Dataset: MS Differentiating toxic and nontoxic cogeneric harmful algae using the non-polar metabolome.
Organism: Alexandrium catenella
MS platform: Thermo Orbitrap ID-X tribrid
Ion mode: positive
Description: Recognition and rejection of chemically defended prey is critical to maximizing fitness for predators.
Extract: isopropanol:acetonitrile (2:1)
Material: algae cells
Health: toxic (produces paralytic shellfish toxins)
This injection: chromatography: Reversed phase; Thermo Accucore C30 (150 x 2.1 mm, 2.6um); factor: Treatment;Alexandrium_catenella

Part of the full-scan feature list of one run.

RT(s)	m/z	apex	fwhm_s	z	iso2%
510	577.519	4.2e6	5	-	-
510	879.821	2.4e6	4	-	-
510	1942.522	2.3e6	4	1	-
510	864.802	1.3e6	6	1	-
510	801.695	1.1e6	6	-	-
510	1575.444	1.0e6	3	1	-
510	852.793	1.6e6	4	-	-
510	864.784	9.8e5	6	-	-
511	881.836	2.2e6	6	-	-
511	1024.833	1.8e6	6	1	-
511	1280.958	1.1e6	6	1	50
511	1213.032	1.0e6	8	-	-
511	551.503	9.2e5	4	-	-
511	1606.415	8.5e5	4	1	-
512	1140.917	2.1e6	6	1	-
512	894.755	2.1e6	5	-	-
512	896.770	1.9e6	4	1	-
512	970.880	1.4e6	3	-	-
512	868.739	1.3e6	2	-	-
512	949.805	1.3e6	2	-	-
512	883.794	1.2e6	3	-	-
512	882.791	1.2e6	4	-	-
512	794.724	6.6e5	4	-	-
512	846.755	6.2e5	4	-	-
512	601.519	4.6e5	3	-	-
513	1731.537	3.6e6	4	1	66
513	880.833	2.6e6	5	-	-
513	1711.481	2.5e6	3	1	23
513	908.807	2.2e6	4	1	-
513	1076.864	1.5e6	4	1	-
513	931.852	1.2e6	4	-	-
513	1704.510	1.0e6	3	-	-
513	1114.901	8.8e5	4	-	-
513	968.864	1.7e6	4	-	-
513	1710.477	1.4e6	4	-	-
513	886.786	1.3e6	4	1	-
513	984.896	1.3e6	3	-	-
513	1000.833	1.3e6	5	1	-
513	930.849	1.2e6	9	-	-
513	1756.541	9.5e5	4	1	109
513	575.503	7.9e5	3	-	-
513	834.754	7.7e5	3	-	-
513	1042.880	6.3e5	2	-	-
513	279.159	5.7e5	11	-	-
513	968.769	5.5e5	5	-	-
514	1737.497	8.6e5	4	1	-
514	1703.505	5.9e5	4	-	-
514	947.728	5.6e5	3	-	-
514	860.770	6.1e5	4	1	-
514	1026.849	4.6e5	7	-	-
515	728.659	1.7e6	3	1	-
515	982.880	1.1e6	4	1	-
515	969.867	1.0e6	4	-	-
515	903.741	9.6e5	4	1	-
515	1960.635	7.6e5	3	1	-
515	1213.010	7.0e5	5	-	-
515	1092.917	6.6e5	5	1	-
515	1227.026	6.3e5	4	-	-
515	869.700	5.9e5	4	-	-
515	1147.888	1.3e6	4	1	33
515	1116.917	1.2e6	8	1	-
515	889.805	4.5e5	4	-	-
516	1159.866	4.1e6	4	1	49
517	862.786	4.5e6	7	1	-
517	1239.005	4.1e6	4	1	44
517	1198.974	3.5e6	4	1	46
517	1133.851	2.7e6	3	1	29
517	1212.989	2.4e6	4	1	54
517	479.392	1.8e6	8	1	-
517	1182.942	1.2e6	4	1	42
517	1985.647	9.6e5	5	1	-
517	888.802	6.1e5	6	-	-
517	1228.029	5.3e5	6	-	-
518	976.833	4.5e6	4	1	-
518	905.757	7.1e5	5	1	-
518	1181.922	5.6e5	3	1	-
518	1959.632	4.9e5	5	-	-
519	984.896	1.4e6	4	1	-
519	970.880	1.9e6	5	1	27
519	884.807	1.8e6	6	1	30
519	980.901	1.0e6	3	1	-
519	1037.921	7.7e5	4	-	-
519	794.724	6.0e5	6	-	-
519	954.885	5.9e5	4	1	-
519	897.774	5.0e5	3	-	-
520	955.772	4.7e6	6	1	25
520	978.849	3.0e6	6	1	21
520	173.448	9.6e5	8	-	-
520	1066.901	8.9e5	9	1	-
520	1007.883	6.9e5	4	-	-
520	1812.525	5.1e5	4	1	82
520	994.916	5.0e5	3	-	-
520	1781.554	3.5e6	4	1	107
520	1807.569	2.0e6	3	1	78
520	1755.538	1.7e6	4	1	108
520	1883.600	1.2e6	4	1	97
520	1786.509	1.1e6	3	1	75
520	800.749	4.2e5	4	-	-
520	992.864	4.2e5	6	-	-
521	1857.585	4.9e6	3	1	96
521	836.771	3.4e6	5	1	15
521	980.864	2.1e6	4	1	23
521	1145.951	1.1e6	10	-	-
521	997.745	8.1e5	4	-	-
521	464.373	4.1e5	17	-	-
521	1836.525	1.7e6	3	1	87
521	974.817	1.6e6	5	1	-
521	1862.540	1.0e6	4	1	79
521	966.849	9.3e5	5	1	-
521	1006.880	8.8e5	5	-	-
521	945.731	8.2e5	5	1	-
521	971.746	4.8e5	6	-	-
521	448.327	4.1e5	9	-	-
522	898.786	4.5e6	4	1	-
522	953.837	2.1e6	6	1	15
522	810.755	6.8e5	4	1	-
522	579.535	6.4e5	4	-	-
522	750.559	5.8e5	4	-	-
523	965.828	5.9e5	5	-	-
523	754.729	9.5e5	3	1	-
523	1935.632	8.4e5	4	1	86
523	1914.571	6.4e5	3	1	65
523	1092.916	4.2e5	8	-	-
524	391.284	4.3e6	20	-	-
524	1909.617	1.7e6	4	1	-
524	1173.903	6.5e5	10	-	-
524	1958.574	6.3e5	4	1	-
524	1994.626	5.4e5	3	-	-
524	1098.942	1.6e6	3	1	25
524	1112.958	1.1e6	3	1	34
524	1033.819	8.1e5	5	1	47
524	1023.777	6.7e5	6	1	28
524	1075.791	4.9e5	4	1	-
524	1044.895	4.7e5	6	1	-
524	1031.871	4.6e5	4	-	-
524	764.575	4.3e5	8	-	-
525	1047.914	3.3e6	5	1	13
525	1061.930	2.3e6	4	1	9
525	1987.663	1.7e6	3	1	-
525	1058.911	8.5e5	5	1	-
525	1118.932	7.1e5	10	1	-
525	1961.647	1.3e6	3	1	76
525	856.776	5.0e5	4	1	-
525	728.634	4.9e5	6	-	-
526	981.788	3.7e6	5	1	25
526	1967.607	5.4e5	3	-	-
526	1836.603	4.2e5	6	-	-
526	1046.911	4.5e6	4	-	-
526	1060.927	3.4e6	5	-	-
526	1026.848	8.7e5	4	1	-
526	1068.916	8.5e5	9	1	-
526	888.802	4.3e5	7	1	-
526	1426.222	4.1e5	3	-	-
527	492.405	2.8e6	10	1	7
527	1120.948	9.8e5	5	1	37
527	458.420	7.0e5	8	-	-
527	1174.907	5.1e5	4	-	-
527	436.342	4.3e5	10	-	-
528	1411.203	1.2e6	3	1	80
528	369.352	7.5e5	3	1	-
528	413.266	7.2e5	6	1	-
528	1168.948	2.6e6	11	1	50
528	1194.964	1.3e6	8	1	45
528	1000.833	9.4e5	3	1	-
529	952.833	3.2e6	3	1	23
529	1094.932	7.4e5	8	-	-
529	1578.342	5.5e5	2	-	-
529	1862.619	4.4e5	4	1	-
529	907.773	2.1e6	3	1	21
529	1573.387	7.7e5	3	1	87
529	897.731	7.5e5	5	-	-
530	986.911	3.8e6	3	1	27
530	900.802	1.4e6	4	1	-
530	930.849	1.2e6	3	-	-
530	1766.540	1.0e6	2	1	103
530	949.744	6.4e5	3	1	-
530	1740.525	4.3e6	5	1	83
530	932.864	3.8e6	7	1	-
530	905.826	1.8e6	4	-	-
530	918.849	1.5e6	6	1	-
530	1267.079	8.3e5	2	1	-
530	1789.607	4.8e5	2	-	-
531	958.880	7.8e5	6	-	-
531	908.807	3.6e6	7	1	27
531	603.535	2.4e6	6	1	-
531	338.342	8.2e5	9	-	-
531	869.466	7.3e5	4	-	-
531	1767.575	7.0e5	4	1	-
531	870.456	4.6e5	3	-	-
532	917.828	2.0e6	6	-	-
532	859.774	8.4e5	7	-	-
532	884.230	8.7e5	4	-	-
532	361.222	6.8e5	3	-	-
532	173.449	6.2e5	9	-	-
533	173.448	2.4e6	6	-	-
533	883.794	1.9e6	6	1	-
533	1742.563	1.1e6	4	1	-
533	1686.625	4.9e5	6	-	-
534	843.774	5.8e5	3	-	-
534	1714.571	3.8e6	4	-	-
